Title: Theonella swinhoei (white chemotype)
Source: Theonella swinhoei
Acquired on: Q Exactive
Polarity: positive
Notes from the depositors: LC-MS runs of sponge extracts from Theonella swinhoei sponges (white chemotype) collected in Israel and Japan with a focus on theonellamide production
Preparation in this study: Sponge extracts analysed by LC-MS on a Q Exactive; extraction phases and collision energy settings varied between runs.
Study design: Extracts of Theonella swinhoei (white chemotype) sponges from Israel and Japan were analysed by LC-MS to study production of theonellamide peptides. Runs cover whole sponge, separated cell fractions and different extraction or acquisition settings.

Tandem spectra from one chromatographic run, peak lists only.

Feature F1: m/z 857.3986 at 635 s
<mz>848.8961 848.3942 849.3990 857.4034 849.8955 841.3821 841.8852 842.3960 842.8891 850.4005 369.8438 588.2751</mz>
<intensity>999 760 472 426 283 273 188 166 68 53 44 43</intensity>

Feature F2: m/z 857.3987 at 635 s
<mz>848.3952 848.8936 849.3968 857.4013 841.3876 849.8922 841.8907 850.3965 842.3841 834.8845 842.8932 814.5274 850.8873 539.0969</mz>
<intensity>999 769 589 549 380 281 240 191 55 54 53 50 45 42</intensity>

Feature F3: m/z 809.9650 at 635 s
<mz>360.1910 263.1385 361.1952 638.3486 616.1893 620.3390 498.6953 373.8616</mz>
<intensity>999 443 177 70 52 48 44 44</intensity>

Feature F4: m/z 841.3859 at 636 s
<mz>841.3878 834.3763 834.8815 245.1131 583.3222 748.2120 757.9567 834.2400 811.3705 519.9875 522.2557 306.7484 311.1929</mz>
<intensity>999 914 728 444 434 154 134 132 119 115 109 91 87</intensity>

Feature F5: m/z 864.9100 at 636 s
<mz>848.8952 848.3929 831.4453 849.3983 864.9103 845.4620 832.4511 847.4478 856.3986 849.8995 846.4670 855.4000 855.9042 857.8930 814.4187 815.4164 850.3973 735.3843</mz>
<intensity>999 986 704 588 560 404 343 303 220 214 174 159 154 140 78 73 68 67</intensity>

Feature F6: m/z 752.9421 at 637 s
<mz>360.1918 263.1384 361.1942 528.7490 246.0466 217.1953</mz>
<intensity>999 568 224 62 58 54</intensity>

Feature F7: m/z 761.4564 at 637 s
<mz>360.1918 263.1387 361.1940 751.4283 552.5275 642.5080 338.3198 315.1295</mz>
<intensity>999 378 305 77 72 65 53 51</intensity>

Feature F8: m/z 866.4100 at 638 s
<mz>864.4810 849.4030 848.8916 848.3935 847.4429 857.9000 849.8937 832.4516 857.3950 846.4675 833.4473 858.4026 856.4011 545.7268 762.0934 382.4310 515.0327 339.1012</mz>
<intensity>999 738 734 593 429 352 312 285 160 156 146 141 136 80 78 72 70 62</intensity>

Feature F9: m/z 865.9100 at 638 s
<mz>848.8984 849.4001 848.3933 832.4522 847.4467 849.8947 865.9124 857.3970 863.4695 846.4665 833.4526 856.4041 857.9043 855.8998 850.4093 840.3839 830.2691 697.7996</mz>
<intensity>999 934 821 749 672 371 336 333 184 183 180 166 150 148 141 118 104 102</intensity>

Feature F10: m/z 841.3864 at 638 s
<mz>245.1133 834.3744 834.8815 583.3260 835.3815 841.3859 453.2440 827.4279 828.4158 562.6469 197.1277 749.8716 576.6217 472.2883 340.1631 185.8193 144.9441</mz>
<intensity>999 903 704 526 458 220 187 179 115 107 106 101 96 95 93 81 66</intensity>

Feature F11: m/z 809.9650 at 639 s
<mz>360.1907 263.1389 361.1934 730.3408 700.2541 295.1477 450.8311 264.1411 419.0294 446.0020 348.7530 157.9120</mz>
<intensity>999 532 209 127 104 98 98 87 86 86 83 61</intensity>

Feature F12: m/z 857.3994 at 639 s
<mz>848.3936 848.8964 849.3951 849.8898 857.3987 841.3844 841.8907 543.4423 382.7543</mz>
<intensity>999 889 690 506 480 249 108 61 60</intensity>

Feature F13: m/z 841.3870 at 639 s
<mz>841.3864 834.3805 834.8737 245.1131 583.3270 832.8748 690.8090 827.4257 796.4976</mz>
<intensity>999 432 304 203 73 62 60 51 50</intensity>

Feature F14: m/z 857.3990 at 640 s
<mz>848.8951 848.3926 849.3935 857.4026 849.8963 850.3902 841.3809 841.8863 776.7742 764.9081 782.8179 649.4568 583.0480 336.9785 518.4438</mz>
<intensity>999 712 662 309 262 197 195 121 65 61 58 57 55 53 50</intensity>

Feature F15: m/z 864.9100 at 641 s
<mz>831.4440 848.3995 832.4487 845.4700 848.8989 819.4479 864.9161 846.4623 849.3995 847.4522 820.4478 855.4031 849.8966 833.4492 855.9066 841.8912 857.4029 775.4225</mz>
<intensity>999 727 655 605 589 475 467 427 426 421 317 301 216 127 118 110 107 92</intensity>

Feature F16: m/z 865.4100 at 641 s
<mz>863.4720 848.3946 848.9025 832.4540 849.3949 820.4492 847.4522 831.4446 845.4613 846.4654 857.3912 856.3996 855.9067 841.8871 821.4500 841.3849 857.8932 819.4453</mz>
<intensity>999 731 561 532 498 395 374 347 343 268 265 231 212 195 130 128 123 107</intensity>

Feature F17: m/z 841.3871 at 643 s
<mz>841.3865 833.3765 834.3964 832.8608 834.8749 832.3946 519.1584 833.8781 801.3988 257.0269 511.4923 284.1717 236.2183 178.8185 127.0978</mz>
<intensity>999 80 72 29 27 24 24 24 24 21 20 18 17 15 12</intensity>

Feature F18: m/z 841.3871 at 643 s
<mz>841.3868 834.3786 832.8823 833.3784 834.8802 580.2656 684.8019 571.1752 354.1622 337.0130 530.3408 127.0973 297.9808 232.7858 274.0288 201.1938 224.8085 132.8608</mz>
<intensity>999 111 82 36 30 28 25 22 21 21 21 20 19 18 17 16 15 11</intensity>

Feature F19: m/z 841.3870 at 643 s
<mz>841.3861 834.3796 833.3755 834.8853 832.8785 835.3771 677.2916 677.7930 345.6992 245.1131</mz>
<intensity>999 125 80 37 37 35 28 25 19 18</intensity>

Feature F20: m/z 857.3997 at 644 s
<mz>848.8962 848.3931 849.3973 857.3949 849.9044 814.5233 841.3915 841.8893 619.3087 632.5746 334.1516 293.7996</mz>
<intensity>999 660 478 375 334 318 168 103 68 53 43 41</intensity>

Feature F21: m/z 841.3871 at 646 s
<mz>841.3849 834.8762 472.8080 650.3809 458.4704 247.8038</mz>
<intensity>999 118 85 78 73 63</intensity>

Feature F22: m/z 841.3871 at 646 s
<mz>841.3873 834.3806 833.3918 832.8690 691.3076 684.2906 824.8779 701.3049 284.1701 127.0979 151.8952 127.8709</mz>
<intensity>999 43 33 33 32 32 31 27 23 20 17 16</intensity>

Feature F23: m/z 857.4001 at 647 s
<mz>848.8896 848.3934 849.3976 857.3960 849.8998 850.8848 850.3947 748.1862 706.2945 472.0748 165.9404</mz>
<intensity>999 955 927 449 371 146 100 97 94 82 52</intensity>

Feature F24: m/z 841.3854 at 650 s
<mz>841.3799 687.3444 395.6792 369.3159 263.1555 389.3267 249.0594 186.9073</mz>
<intensity>999 94 80 78 76 69 66 59</intensity>

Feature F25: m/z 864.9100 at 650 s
<mz>846.4625 845.4657 855.4005 847.4531 855.8971 848.9028 848.3981 856.4075 857.4023 849.3943 864.9138 690.4897 513.4275 363.1092 345.7198 334.0292 255.0275</mz>
<intensity>999 897 478 419 316 193 173 164 144 143 143 105 98 88 87 79 66</intensity>

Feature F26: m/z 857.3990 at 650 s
<mz>849.3968 848.8972 848.3821 857.3964 849.8898 801.3931 848.2334 841.3845 588.6531 830.8687 336.0497 327.1994 361.9124 285.9745 354.3349 232.1665 294.9923</mz>
<intensity>999 860 718 366 160 138 133 124 114 102 94 93 86 82 80 77 75</intensity>

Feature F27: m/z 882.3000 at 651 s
<mz>344.1812 583.3239 227.1021 865.4332 225.0907 804.3295 453.2459 638.3463 584.3265 455.2657 214.0049 212.0070 199.1081 209.0956 226.1190 340.1604 636.3363 849.3912</mz>
<intensity>999 645 503 460 452 313 297 242 232 221 206 205 204 198 189 188 166 152</intensity>

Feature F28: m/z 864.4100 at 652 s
<mz>845.4642 846.4600 855.4018 856.4155 847.4607 848.8944 848.4057 849.3959 855.9146 739.4827 671.6028 710.4868 205.0833</mz>
<intensity>999 584 408 314 240 151 126 113 111 82 79 79 49</intensity>

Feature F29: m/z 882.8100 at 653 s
<mz>225.0907 865.4303 583.3229 344.1818 227.1018 804.3286 214.0050 212.0068 224.1064 209.0959 866.4263 197.0962 199.1075 242.1173 584.3246 189.0870 770.7673 699.2294</mz>
<intensity>999 467 387 374 367 354 319 282 244 211 207 172 170 167 153 139 136 135</intensity>

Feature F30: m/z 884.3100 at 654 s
<mz>225.0905 865.4298 214.0051 806.3281 804.3248 224.1062 344.1811 209.0957 866.4313 583.3218 226.0944 710.7346 212.0069 227.1025 197.0960 340.1610 318.1453 242.1177</mz>
<intensity>999 563 471 390 376 351 324 316 312 280 260 251 242 218 203 185 125 118</intensity>
